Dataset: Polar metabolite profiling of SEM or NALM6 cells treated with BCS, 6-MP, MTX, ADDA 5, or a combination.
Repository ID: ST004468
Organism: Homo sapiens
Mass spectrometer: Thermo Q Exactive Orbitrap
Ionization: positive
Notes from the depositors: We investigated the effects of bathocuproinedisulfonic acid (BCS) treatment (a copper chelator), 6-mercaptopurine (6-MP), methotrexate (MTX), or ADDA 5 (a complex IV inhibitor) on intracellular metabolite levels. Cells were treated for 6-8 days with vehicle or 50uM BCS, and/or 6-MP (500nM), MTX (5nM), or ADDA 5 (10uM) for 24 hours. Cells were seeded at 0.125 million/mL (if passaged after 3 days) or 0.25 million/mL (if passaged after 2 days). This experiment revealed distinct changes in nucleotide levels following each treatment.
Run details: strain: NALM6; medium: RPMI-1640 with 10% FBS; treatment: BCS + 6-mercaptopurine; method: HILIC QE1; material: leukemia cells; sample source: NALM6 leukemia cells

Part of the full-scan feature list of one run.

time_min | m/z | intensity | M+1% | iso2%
0.14 | 280.162 | 3.6e4 | - | -
0.24 | 271.115 | 2.3e5 | - | -
0.24 | 223.216 | 9.0e4 | - | -
0.24 | 765.575 | 8.8e4 | - | -
0.24 | 250.891 | 4.8e4 | - | -
0.26 | 288.195 | 3.4e4 | - | -
0.31 | 73.076 | 9.2e4 | - | -
0.31 | 72.044 | 5.4e4 | - | -
0.31 | 198.055 | 4.1e4 | - | -
0.34 | 112.087 | 2.8e5 | - | -
0.34 | 117.138 | 9.1e4 | - | -
0.34 | 154.122 | 5.9e4 | - | -
0.34 | 139.098 | 5.0e4 | - | -
0.34 | 163.133 | 4.3e4 | - | -
0.36 | 154.080 | 7.7e4 | - | -
0.36 | 206.066 | 6.6e4 | - | -
0.39 | 123.079 | 3.5e5 | - | -
0.39 | 275.277 | 6.7e4 | - | -
0.39 | 193.043 | 6.0e4 | - | -
0.39 | 161.096 | 5.4e4 | - | -
0.41 | 246.242 | 1.5e5 | - | -
0.41 | 218.211 | 7.4e4 | - | -
0.41 | 98.075 | 7.3e4 | - | -
0.41 | 88.021 | 7.0e4 | - | -
0.41 | 182.092 | 6.4e4 | - | -
0.41 | 171.993 | 5.6e4 | - | -
0.41 | 367.005 | 5.5e4 | - | -
0.41 | 172.071 | 5.5e4 | - | -
0.41 | 109.063 | 5.3e4 | - | -
0.41 | 123.091 | 5.2e4 | - | -
0.41 | 141.051 | 4.9e4 | - | -
0.41 | 123.100 | 4.8e4 | - | -
0.41 | 140.045 | 4.1e4 | - | -
0.46 | 330.336 | 4.1e5 | - | -
0.46 | 274.273 | 2.3e5 | - | -
0.46 | 196.016 | 1.3e5 | - | -
0.46 | 110.060 | 5.7e4 | - | -
0.46 | 167.038 | 5.1e4 | - | -
0.46 | 164.143 | 5.0e4 | - | -
0.49 | 358.367 | 9.6e5 | - | -
0.49 | 154.990 | 2.8e5 | - | -
0.49 | 89.034 | 2.3e5 | - | -
0.49 | 764.572 | 1.4e5 | - | -
0.49 | 142.061 | 7.3e4 | - | -
0.49 | 329.112 | 6.8e4 | - | -
0.49 | 100.050 | 6.7e4 | - | -
0.49 | 144.076 | 6.2e4 | - | -
0.49 | 97.991 | 4.8e4 | - | -
0.49 | 170.092 | 4.1e4 | - | -
0.51 | 453.257 | 1.8e5 | 22 | -
0.51 | 788.614 | 7.6e4 | - | -
0.51 | 192.138 | 6.7e4 | - | -
0.51 | 445.382 | 5.8e4 | - | -
0.51 | 152.047 | 5.6e4 | - | -
0.51 | 476.393 | 5.3e4 | - | -
0.51 | 151.096 | 5.1e4 | - | -
0.54 | 331.339 | 7.8e4 | - | -
0.54 | 186.076 | 4.5e4 | - | -
0.56 | 181.060 | 5.1e4 | - | -
0.59 | 139.086 | 6.5e4 | - | -
0.61 | 124.077 | 4.3e5 | - | -
0.61 | 180.096 | 1.5e5 | - | -
0.61 | 97.063 | 1.1e5 | - | -
0.61 | 268.115 | 8.0e4 | - | -
0.61 | 198.017 | 7.4e4 | - | -
0.61 | 286.248 | 6.7e4 | - | -
0.61 | 122.060 | 5.6e4 | - | -
0.61 | 210.196 | 5.6e4 | - | -
0.61 | 187.180 | 5.5e4 | - | -
0.61 | 186.149 | 5.2e4 | - | -
0.61 | 182.165 | 5.1e4 | - | -
0.61 | 75.093 | 5.1e4 | - | -
0.61 | 137.043 | 4.7e4 | - | -
0.64 | 123.079 | 8.8e5 | - | -
0.64 | 83.060 | 8.7e5 | - | -
0.64 | 124.093 | 8.7e5 | - | -
0.64 | 72.068 | 7.9e5 | - | -
0.64 | 163.097 | 7.4e5 | - | -
0.64 | 139.074 | 7.0e5 | - | -
0.64 | 156.076 | 3.9e5 | - | -
0.64 | 124.094 | 3.8e5 | - | -
0.64 | 82.052 | 2.7e5 | - | -
0.64 | 195.135 | 2.1e5 | - | -
0.64 | 120.055 | 1.3e5 | - | -
0.64 | 165.066 | 1.1e5 | - | -
0.64 | 107.060 | 1.0e5 | - | -
0.64 | 183.087 | 8.7e4 | - | -
0.64 | 399.346 | 7.9e4 | - | -
0.64 | 165.983 | 7.2e4 | - | -
0.64 | 144.065 | 6.8e4 | - | -
0.64 | 220.119 | 6.8e4 | - | -
0.64 | 133.060 | 6.5e4 | - | -
0.64 | 121.028 | 6.2e4 | - | -
0.64 | 169.097 | 6.0e4 | - | -
0.64 | 149.094 | 5.7e4 | - | -
0.64 | 145.097 | 5.7e4 | - | -
0.64 | 274.910 | 5.0e4 | - | -
0.64 | 197.001 | 4.7e4 | - | -
0.64 | 415.172 | 4.6e4 | - | -
0.66 | 221.055 | 7.6e4 | - | -
